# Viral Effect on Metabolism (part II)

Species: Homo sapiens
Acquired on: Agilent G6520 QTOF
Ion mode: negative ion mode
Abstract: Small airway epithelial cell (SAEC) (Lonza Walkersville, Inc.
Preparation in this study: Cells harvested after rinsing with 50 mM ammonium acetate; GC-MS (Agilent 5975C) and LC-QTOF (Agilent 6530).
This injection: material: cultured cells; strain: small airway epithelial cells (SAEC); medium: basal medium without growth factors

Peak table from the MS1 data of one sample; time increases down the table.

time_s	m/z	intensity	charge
806	171.149	1.6e3	-
806	583.377	1.4e3	-
806	501.291	1.3e3	-
806	173.969	1.2e3	-
807	447.295	3.7e3	-
807	408.301	3.2e3	-
807	514.324	2.9e3	-
807	476.353	2.7e3	-
807	174.069	2.5e3	-
807	209.081	2.2e3	-
807	304.185	2.0e3	-
807	515.318	2.0e3	-
807	599.405	2.0e3	-
807	132.945	1.9e3	-
807	591.361	1.9e3	-
807	351.112	1.7e3	-
807	205.064	1.6e3	-
807	194.953	1.3e3	-
807	662.402	1.3e3	-
807	258.937	1.3e3	-
808	157.134	2.3e3	-
808	136.946	2.0e3	-
808	275.117	1.5e3	-
809	461.302	3.4e3	-
809	193.066	3.3e3	-
809	488.305	2.3e3	-
809	121.036	2.1e3	-
809	503.299	2.0e3	-
809	256.250	2.0e3	-
809	261.141	1.5e3	-
809	165.031	1.5e3	-
809	310.892	1.3e3	-
809	232.938	1.2e3	-
809	180.965	1.2e3	-
809	603.377	1.2e3	-
809	131.002	1.1e3	-
810	78.965	2.8e3	-
810	291.118	2.0e3	-
810	145.107	1.8e3	-
810	513.314	1.8e3	-
810	152.024	1.4e3	-
810	235.194	1.3e3	-
810	318.277	1.2e3	-
810	365.129	1.2e3	-
810	377.211	1.1e3	-
812	269.248	1.5e3	-
813	515.292	2.0e3	-
813	358.112	1.7e3	-
813	128.035	1.4e3	-
814	503.278	1.8e3	-
814	167.035	1.4e3	-
814	662.102	1.2e3	-
815	78.960	3.1e3	-
815	261.129	1.8e3	-
815	637.346	1.4e3	-
815	345.089	1.4e3	-
816	638.952	2.6e3	-
816	262.075	1.6e3	-
816	471.258	1.4e3	-
816	130.994	1.3e3	-
817	530.965	2.6e3	-
817	475.299	2.2e3	-
818	588.955	2.6e3	-
818	418.253	1.7e3	-
818	180.991	1.7e3	-
818	325.020	1.4e3	-
818	361.188	1.2e3	-
818	95.962	1.2e3	-
819	480.970	2.3e3	-
820	488.283	2.4e3	-
820	645.447	1.5e3	-
820	375.183	1.3e3	-
820	339.031	1.2e3	-
820	263.106	1.2e3	-
820	277.053	1.2e3	-
821	472.254	1.6e3	-
821	497.276	1.4e3	-
822	230.995	1.5e3	-
822	490.289	1.3e3	-
822	445.276	1.2e3	-
823	448.268	2.2e3	-
823	205.053	2.1e3	-
823	635.358	1.8e3	1
824	430.972	2.3e3	-
824	220.065	2.2e3	-
824	274.053	1.9e3	-
824	145.098	1.8e3	-
824	253.069	1.7e3	-
825	244.906	2.0e3	-
825	280.983	1.6e3	-
825	180.993	1.5e3	-
825	511.278	1.4e3	-
825	156.948	1.2e3	-
825	502.252	1.1e3	-
826	435.286	3.2e3	-
826	361.190	1.2e3	-
827	538.957	2.6e3	-
827	391.248	2.3e3	-
827	414.253	1.9e3	-
827	530.301	1.2e3	-
828	608.382	1.7e3	-
829	461.287	3.2e3	-
829	529.285	1.5e3	-
829	420.251	1.3e3	-
829	258.923	1.2e3	-
829	292.989	1.1e3	-
830	460.297	1.8e3	-
831	310.878	1.6e3	-
831	276.855	1.5e3	-
831	154.062	1.2e3	-
832	280.984	1.8e3	-
832	665.334	1.3e3	-
833	260.881	2.3e3	-
833	326.851	2.0e3	-
833	235.180	1.3e3	-
833	345.090	1.3e3	-
833	565.321	1.3e3	-
834	215.036	1.2e3	-
834	619.330	1.2e3	1
835	140.941	1.5e3	-
835	257.115	1.2e3	-
836	582.369	2.9e3	-
836	313.080	2.4e3	-
836	255.026	1.8e3	-
836	276.124	1.8e3	-
836	663.354	1.5e3	-
836	404.231	1.4e3	-
836	501.269	1.2e3	-
836	335.066	1.2e3	-
836	531.290	1.2e3	-
836	72.971	1.1e3	-
837	432.265	2.3e3	-
837	222.888	1.6e3	-
837	446.255	1.2e3	-
837	335.062	1.1e3	-
838	473.284	3.4e3	-
838	297.106	3.0e3	-
838	274.054	1.9e3	-
838	318.148	1.3e3	-
838	359.200	1.2e3	-
838	82.976	1.2e3	-
839	489.280	3.8e3	-
839	263.038	2.8e3	-
839	533.260	1.2e3	-
840	174.958	1.7e3	-
841	488.962	2.2e3	-
841	460.306	1.8e3	-
841	365.110	1.6e3	-
841	195.036	1.5e3	-
841	495.270	1.2e3	-
842	271.079	1.7e3	-
843	515.293	2.5e3	-
843	274.102	2.0e3	-
843	450.308	1.8e3	1
843	156.945	1.2e3	-
844	513.285	1.5e3	-
844	342.825	1.4e3	-
845	565.317	1.4e3	-
845	156.982	1.2e3	-
845	375.186	1.2e3	-
846	271.019	2.2e3	-
846	446.245	1.3e3	-
847	236.862	3.1e3	-
847	591.335	2.2e3	-
847	462.279	1.9e3	-
847	445.052	1.3e3	-
848	755.457	1.3e3	-
848	206.913	1.2e3	-
850	275.110	2.0e3	-
850	60.994	1.9e3	-
850	230.997	1.8e3	-
850	471.264	1.6e3	-
850	235.182	1.4e3	-
851	171.139	1.9e3	-
851	450.316	1.6e3	-
851	474.270	1.6e3	-
851	430.248	1.2e3	-
851	499.273	1.2e3	-
852	289.117	1.9e3	-
852	351.094	1.8e3	-
852	529.284	1.5e3	-
852	406.246	1.3e3	-
853	232.923	2.2e3	-
853	180.994	1.4e3	-
854	417.270	2.2e3	-
854	210.914	1.7e3	-
854	277.056	1.5e3	-
854	662.371	1.4e3	-
854	445.280	1.4e3	-
855	463.287	2.4e3	-
855	448.268	2.4e3	-
855	477.326	1.3e3	-
856	637.342	1.5e3	-
856	263.105	1.4e3	-
856	505.278	1.2e3	-
857	271.024	2.3e3	-
857	61.989	1.9e3	-
857	418.254	1.7e3	-
857	516.292	1.2e3	-
858	274.054	1.8e3	-
